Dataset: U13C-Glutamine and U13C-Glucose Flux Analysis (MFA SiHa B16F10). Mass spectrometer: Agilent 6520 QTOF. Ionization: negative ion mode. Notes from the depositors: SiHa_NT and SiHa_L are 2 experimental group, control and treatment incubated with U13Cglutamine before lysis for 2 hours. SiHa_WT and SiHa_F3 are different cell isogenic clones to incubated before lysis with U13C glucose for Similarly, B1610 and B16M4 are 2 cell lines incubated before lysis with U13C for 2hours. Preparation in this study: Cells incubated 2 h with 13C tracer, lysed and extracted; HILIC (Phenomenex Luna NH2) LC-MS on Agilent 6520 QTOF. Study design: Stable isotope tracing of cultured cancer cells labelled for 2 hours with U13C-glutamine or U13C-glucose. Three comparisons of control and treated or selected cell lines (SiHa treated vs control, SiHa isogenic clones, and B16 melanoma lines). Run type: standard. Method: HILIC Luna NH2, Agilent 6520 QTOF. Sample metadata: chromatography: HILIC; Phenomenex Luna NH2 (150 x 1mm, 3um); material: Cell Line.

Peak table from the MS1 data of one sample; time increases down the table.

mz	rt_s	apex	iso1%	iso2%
334.141	453	8.5e2	-	-
691.976	453	8.4e2	-	-
276.095	455	7.7e2	-	-
272.104	457	1.3e3	-	-
356.995	457	1.1e3	-	-
388.814	457	9.9e2	-	-
234.923	457	7.3e2	-	-
599.231	458	1.2e3	-	-
186.973	458	1.2e3	-	-
291.101	458	1.1e3	-	-
409.240	458	1.1e3	-	-
254.907	458	9.0e2	-	-
205.159	458	8.0e2	-	-
285.046	459	1.6e3	-	-
192.069	459	1.4e3	-	-
396.864	459	1.2e3	-	-
409.234	459	9.2e2	-	-
202.053	459	7.0e2	-	-
263.010	460	1.6e3	-	-
228.161	460	9.0e2	-	-
286.102	461	1.1e3	-	-
257.925	461	7.4e2	-	-
235.181	463	1.3e3	-	-
274.053	463	1.1e3	-	-
209.068	464	1.1e3	-	-
176.929	464	1.1e3	-	-
967.992	465	8.2e2	-	-
272.100	466	1.1e3	-	-
233.924	466	9.4e2	-	-
329.094	467	9.3e2	-	-
291.100	467	9.0e2	-	-
248.045	467	7.3e2	-	-
261.059	468	1.2e3	-	-
409.232	469	7.2e2	-	-
212.076	470	1.2e3	-	-
171.136	470	1.1e3	-	-
253.019	471	1.5e3	-	-
312.905	471	7.6e2	-	-
288.909	473	1.1e3	-	-
209.066	473	9.5e2	-	-
175.162	474	8.0e2	-	-
199.169	475	7.9e2	-	-
254.905	475	7.2e2	-	-
141.018	476	1.4e3	-	-
354.853	477	7.2e2	-	-
329.092	479	8.7e2	-	-
121.030	479	7.9e2	-	-
435.080	480	1.2e3	-	-
254.959	480	8.5e2	-	-
261.058	483	8.7e2	-	-
225.079	483	8.5e2	-	-
442.141	484	9.5e2	-	-
277.121	484	7.5e2	-	-
352.856	485	8.3e2	-	-
599.234	486	1.2e3	-	-
327.028	486	8.1e2	-	-
968.008	486	8.0e2	-	-
174.058	487	1.1e3	-	-
266.151	488	1.1e3	-	-
134.972	489	1.1e3	-	-
261.056	490	1.0e3	-	-
138.018	491	7.2e2	-	-
284.266	492	1.0e3	-	-
288.907	492	9.9e2	-	-
248.046	492	7.5e2	-	-
115.076	495	7.2e2	-	-
635.206	496	9.5e2	-	-
407.156	496	7.6e2	-	-
256.237	497	7.1e2	-	-
304.053	498	8.2e2	-	-
345.091	499	8.3e2	-	-
266.151	500	9.6e2	-	-
261.057	501	1.4e3	-	-
263.008	502	1.5e3	-	-
465.161	502	1.5e3	-	-
595.540	502	1.1e3	-	-
176.927	502	7.5e2	-	-
211.077	503	1.6e3	-	-
212.075	503	1.0e3	-	-
209.067	503	9.4e2	-	-
691.971	503	7.1e2	-	-
261.129	504	9.5e2	-	-
334.144	505	9.4e2	-	-
286.101	505	9.0e2	-	-
198.954	505	7.7e2	-	-
134.975	506	8.8e2	-	-
304.058	506	8.0e2	-	-
635.207	506	7.8e2	-	-
285.046	507	1.3e3	-	-
386.818	507	7.1e2	-	-
958.978	508	7.1e2	-	-
571.496	509	1.5e3	-	-
291.099	510	9.6e2	-	-
332.269	510	8.8e2	-	-
353.141	510	7.7e2	-	-
174.060	511	1.0e3	-	-
389.308	512	1.2e3	38	-
409.241	515	7.0e2	-	-
968.000	516	7.4e2	-	-
367.243	517	1.6e3	-	-
519.110	517	7.2e2	-	-
958.968	519	8.8e2	-	-
177.038	520	1.4e3	-	-
345.091	520	1.1e3	-	-
312.908	520	9.3e2	-	-
573.496	520	8.3e2	-	-
369.241	520	8.1e2	-	-
572.501	520	7.0e2	-	-
635.208	521	8.6e2	-	-
241.215	521	7.1e2	-	-
215.034	522	7.3e2	-	-
465.167	523	1.5e3	-	-
330.918	523	7.5e2	-	-
233.923	525	9.2e2	-	-
248.047	526	7.7e2	-	-
390.811	526	7.1e2	-	-
407.155	527	8.0e2	-	-
304.059	528	8.9e2	-	-
227.200	530	1.3e3	-	-
326.031	531	1.5e3	-	-
115.075	531	7.1e2	-	-
352.857	533	7.1e2	-	-
571.496	534	1.2e3	-	-
266.150	534	9.2e2	-	-
248.043	535	8.5e2	-	-
174.059	536	1.2e3	-	-
134.974	536	7.5e2	-	-
304.059	537	9.0e2	-	-
443.134	539	1.2e3	-	-
599.228	539	8.6e2	-	-
274.052	540	1.3e3	-	-
285.046	540	1.0e3	-	-
291.104	540	7.6e2	-	-
465.159	541	1.4e3	-	-
257.048	542	7.1e2	-	-
286.100	543	7.2e2	-	-
318.148	544	9.8e2	-	-
599.233	544	9.3e2	-	-
334.142	545	1.0e3	-	-
287.910	545	7.3e2	-	-
177.040	546	1.6e3	-	-
176.929	546	9.1e2	-	-
443.131	547	1.5e3	-	-
982.994	548	1.4e3	-	-
270.978	548	7.7e2	-	-
345.090	549	1.1e3	-	-
289.062	550	1.5e3	-	-
345.094	550	9.5e2	-	-
310.901	551	7.2e2	-	-
327.026	553	1.0e3	-	-
288.907	553	1.0e3	-	-
318.150	553	7.9e2	-	-
263.009	554	1.3e3	-	-
274.052	555	1.2e3	-	-
291.096	555	9.1e2	-	-
248.049	555	7.7e2	-	-
174.059	556	1.2e3	-	-
290.062	556	8.1e2	-	-
137.035	557	1.5e3	-	-
1041.035	558	1.0e3	-	-
277.119	558	8.6e2	-	-
292.893	561	1.2e3	-	-
286.101	561	7.9e2	-	-
134.971	562	9.5e2	-	-
254.958	562	9.2e2	-	-
388.812	563	9.3e2	-	-
276.101	568	7.3e2	-	-
304.059	569	1.0e3	-	-
202.053	569	7.5e2	-	-
442.140	571	9.3e2	-	-
353.140	571	8.8e2	-	-
306.072	571	8.1e2	-	-
358.879	571	7.2e2	-	-
209.066	572	1.1e3	-	-
318.149	572	1.1e3	-	-
442.133	572	1.1e3	-	-
277.118	572	8.5e2	-	-
274.055	573	1.3e3	-	-
198.957	573	7.0e2	-	-
345.096	576	1.4e3	-	-
134.973	576	1.2e3	-	-
119.977	578	7.9e2	-	-
138.019	579	7.3e2	-	-
199.170	580	8.3e2	-	-
983.002	581	1.5e3	-	-
329.093	581	8.8e2	-	-
284.268	581	7.3e2	-	-
138.940	582	7.4e2	-	-
289.060	584	1.6e3	-	-
209.066	584	7.5e2	-	-
177.041	585	1.6e3	-	-
233.923	586	1.1e3	-	-
291.096	586	9.9e2	-	-
274.053	587	1.4e3	-	-
334.142	587	1.0e3	-	-
138.017	587	7.0e2	-	-
327.030	588	8.9e2	-	-
221.057	588	7.3e2	-	-
212.074	588	7.3e2	-	-
288.067	589	9.3e2	-	-
225.078	589	7.5e2	-	-
465.164	590	1.4e3	-	-
304.062	591	1.2e3	-	-
235.183	591	1.0e3	-	-
134.971	592	1.2e3	-	-
291.102	592	8.9e2	-	-
254.957	594	9.6e2	-	-
186.971	594	7.9e2	-	-
392.290	595	1.3e3	-	-
234.922	595	1.0e3	-	-
361.183	595	8.3e2	-	-
326.029	596	1.5e3	-	-
367.243	596	1.0e3	-	-
211.076	598	1.6e3	-	-
289.060	598	1.4e3	-	-
120.038	598	1.3e3	-	-
214.913	598	8.1e2	-	-
253.019	600	1.4e3	-	-
367.242	600	1.0e3	-	-
599.233	600	9.8e2	39	-
176.927	600	8.6e2	-	-
121.028	600	7.4e2	-	-
442.134	601	1.2e3	-	-
997.016	601	8.2e2	-	-
983.001	602	1.5e3	-	-
254.959	602	1.2e3	-	-
237.091	603	8.9e2	-	-
186.973	604	1.0e3	-	-
263.005	605	1.4e3	-	-
345.088	605	1.3e3	-	-
289.059	607	1.6e3	-	-
274.054	607	1.3e3	-	-
406.156	607	9.6e2	-	-
202.055	607	7.5e2	-	-
329.092	608	1.4e3	-	-
1041.043	608	1.2e3	-	-
285.047	608	1.0e3	-	-
248.044	608	9.7e2	-	-
234.925	609	8.7e2	-	-
120.036	610	9.5e2	-	-
272.101	610	7.8e2	-	-
389.304	610	7.5e2	-	-
406.161	611	1.1e3	-	-
332.271	611	7.5e2	-	-
465.171	612	1.3e3	-	-
134.974	612	9.1e2	-	-
334.144	612	9.0e2	-	-
266.150	612	7.7e2	-	-
442.133	613	9.5e2	-	-
361.182	614	7.1e2	-	-
290.066	615	8.3e2	-	-
176.929	616	9.2e2	-	-
339.038	617	7.1e2	-	-
291.100	618	8.8e2	-	-
306.067	618	8.2e2	-	-
327.029	620	8.8e2	-	-
310.899	622	1.1e3	-	-
367.243	623	8.7e2	-	-
353.138	623	8.3e2	-	-
347.091	624	8.8e2	-	-
288.069	624	8.4e2	-	-
287.907	624	7.1e2	-	-
465.163	625	1.3e3	-	-
274.054	626	1.4e3	-	-
254.959	626	1.2e3	-	-
447.267	626	7.3e2	-	-
442.137	628	7.3e2	-	-
119.976	628	7.2e2	-	-
329.094	629	8.2e2	-	-
389.114	629	7.2e2	-	-
275.106	630	1.5e3	-	-
209.068	630	8.2e2	-	-
209.934	632	8.1e2	-	-
233.925	633	1.3e3	-	-
276.049	633	9.7e2	-	-
150.938	633	7.0e2	-	-
326.028	634	1.3e3	-	-
234.921	634	1.1e3	-	-
347.090	634	8.0e2	-	-
334.143	635	1.1e3	-	-
134.973	636	1.2e3	-	-
120.034	636	9.0e2	-	-
389.120	636	7.8e2	-	-
289.063	637	1.4e3	-	-
364.888	637	8.6e2	-	-
361.190	638	9.5e2	-	-
248.049	638	8.5e2	-	-
266.152	639	8.3e2	-	-
339.036	640	8.2e2	-	-
345.090	641	1.6e3	-	-
261.126	642	8.1e2	-	-
248.042	643	7.3e2	-	-
233.923	644	1.5e3	-	-
331.096	644	7.9e2	-	-
263.006	645	1.0e3	-	-
306.070	646	7.1e2	-	-
291.098	647	8.4e2	-	-
254.906	647	7.8e2	-	-
304.061	648	1.5e3	-	-
327.024	648	1.0e3	-	-
377.188	648	8.2e2	-	-
253.018	649	1.3e3	-	-
177.037	649	1.2e3	-	-
389.114	649	7.5e2	-	-
120.038	650	1.1e3	-	-
433.287	651	7.5e2	-	-
138.941	651	7.3e2	-	-
339.036	652	8.0e2	-	-
599.231	653	7.6e2	-	-
442.141	653	7.1e2	-	-
202.051	654	8.7e2	-	-
336.897	655	1.3e3	-	-
347.094	655	8.6e2	-	-
287.910	656	8.4e2	-	-
331.102	658	9.4e2	-	-
327.019	659	1.1e3	-	-
261.126	662	7.5e2	-	-
339.032	663	1.2e3	-	-
234.923	664	1.2e3	-	-
442.135	664	9.8e2	-	-
199.169	664	7.2e2	-	-
318.148	665	1.2e3	-	-
254.959	665	1.1e3	-	-
288.067	666	1.1e3	-	-
392.289	667	1.2e3	-	-
263.007	667	1.1e3	-	-
261.056	667	8.7e2	-	-
211.074	668	1.0e3	-	-
447.271	668	9.4e2	-	-
143.109	669	8.7e2	-	-
448.258	669	7.6e2	-	-
339.034	670	9.0e2	-	-
248.044	670	8.5e2	-	-
465.168	671	1.2e3	-	-
331.100	671	8.4e2	-	-
291.100	671	8.2e2	-	-
202.052	671	7.9e2	-	-
287.913	672	7.8e2	-	-
232.065	672	7.8e2	-	-
214.914	672	7.4e2	-	-
275.108	673	1.5e3	-	-
285.046	673	1.1e3	-	-
377.186	674	7.6e2	-	-
364.886	675	8.3e2	-	-
332.092	675	7.3e2	-	-
334.142	676	8.6e2	-	-
331.106	676	8.4e2	-	-
519.112	676	7.3e2	-	-
329.093	677	8.6e2	-	-
364.890	678	1.0e3	-	-
330.084	679	7.9e2	-	-
235.183	680	1.2e3	-	-
327.020	682	9.1e2	-	-
261.130	682	8.8e2	-	-
234.923	684	1.5e3	-	-
310.901	684	1.2e3	-	-
250.070	685	7.3e2	-	-
143.107	686	1.0e3	-	-
288.068	686	9.4e2	-	-
290.064	686	8.7e2	-	-
475.300	686	8.1e2	-	-
448.261	688	8.7e2	-	-
254.907	688	7.3e2	-	-
388.815	689	7.1e2	-	-
186.974	690	8.2e2	-	-
406.154	690	7.8e2	-	-
442.141	691	8.8e2	-	-
331.102	692	1.1e3	-	-
347.090	692	9.3e2	-	-
361.190	692	8.8e2	-	-
138.940	692	7.9e2	-	-
388.139	693	8.0e2	-	-
327.018	694	1.3e3	-	-
196.993	694	7.6e2	-	-
255.231	696	1.6e3	-	-
312.985	696	7.3e2	-	-
275.103	697	1.2e3	-	-
635.209	697	9.5e2	-	-
331.267	698	1.5e3	-	-
171.138	698	1.0e3	-	-
388.133	698	9.2e2	-	-
258.922	699	1.0e3	-	-
416.265	699	7.1e2	-	-
304.063	700	1.5e3	-	-
235.180	700	1.2e3	-	-
442.137	700	8.4e2	-	-
465.160	701	1.1e3	-	-
285.046	701	9.5e2	-	-
233.047	703	1.6e3	-	-
120.037	703	1.0e3	-	-
443.136	704	1.1e3	-	-
234.921	705	1.0e3	-	-
202.053	705	8.8e2	-	-
201.024	706	7.7e2	-	-
389.118	707	8.7e2	-	-
250.070	707	7.8e2	-	-
983.010	708	1.1e3	-	-
336.898	708	1.0e3	-	-
254.905	708	1.0e3	-	-
339.032	708	7.6e2	-	-
